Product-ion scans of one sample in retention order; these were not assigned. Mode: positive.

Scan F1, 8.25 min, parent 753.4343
Large (above 50% of base peak): m/z 753.434
Medium (10-50%): m/z 435.293,653.421
Small (below 10%): m/z 241.115

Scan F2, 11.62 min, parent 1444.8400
Large (above 50% of base peak): m/z 311.258
Medium (10-50%): m/z 452.277,948.557

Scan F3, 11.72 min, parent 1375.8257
Large (above 50% of base peak): m/z 299.257
Medium (10-50%): m/z 440.277,879.545
Small (below 10%): m/z 1375.825

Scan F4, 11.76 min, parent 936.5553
Large (above 50% of base peak): m/z 299.258
Medium (10-50%): m/z 300.261,440.277

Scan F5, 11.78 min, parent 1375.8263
Large (above 50% of base peak): m/z 299.258
Medium (10-50%): m/z 300.261,440.277,879.546
Small (below 10%): m/z 1375.827

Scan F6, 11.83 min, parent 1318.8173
Large (above 50% of base peak): m/z 299.258
Medium (10-50%): m/z 440.277,879.545
Small (below 10%): m/z 1318.814

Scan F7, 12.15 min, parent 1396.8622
Large (above 50% of base peak): m/z 325.273,466.293
Medium (10-50%): m/z 931.577,1396.863

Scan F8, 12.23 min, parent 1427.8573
Large (above 50% of base peak): m/z 325.273,466.292
Medium (10-50%): m/z 931.576
Small (below 10%): m/z 1427.856

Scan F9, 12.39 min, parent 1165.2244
Large (above 50% of base peak): m/z 325.274,466.293,931.578
Medium (10-50%): m/z 448.283

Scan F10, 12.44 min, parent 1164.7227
Large (above 50% of base peak): m/z 325.273,466.293,931.578
Small (below 10%): m/z 216.064

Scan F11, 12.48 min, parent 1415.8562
Large (above 50% of base peak): m/z 466.292
Medium (10-50%): m/z 325.274,448.283,931.575
Small (below 10%): m/z 1415.852

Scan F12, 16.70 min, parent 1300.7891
Large (above 50% of base peak): m/z 523.472,664.490
Medium (10-50%): m/z 1300.786
Small (below 10%): m/z 268.264

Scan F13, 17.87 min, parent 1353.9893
Large (above 50% of base peak): m/z 523.473,549.488,1353.992
Small (below 10%): m/z 268.263

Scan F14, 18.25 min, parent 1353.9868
Large (above 50% of base peak): m/z 523.472,549.487,1353.988
Medium (10-50%): m/z 690.504
Small (below 10%): m/z 268.262

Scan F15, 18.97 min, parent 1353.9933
Large (above 50% of base peak): m/z 523.471,549.487,1353.989
Small (below 10%): m/z 268.264

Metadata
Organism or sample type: Pleionea
MS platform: impact II
Medium: broth
Extract: Lyophilized
Strain: CnH1-48
Project: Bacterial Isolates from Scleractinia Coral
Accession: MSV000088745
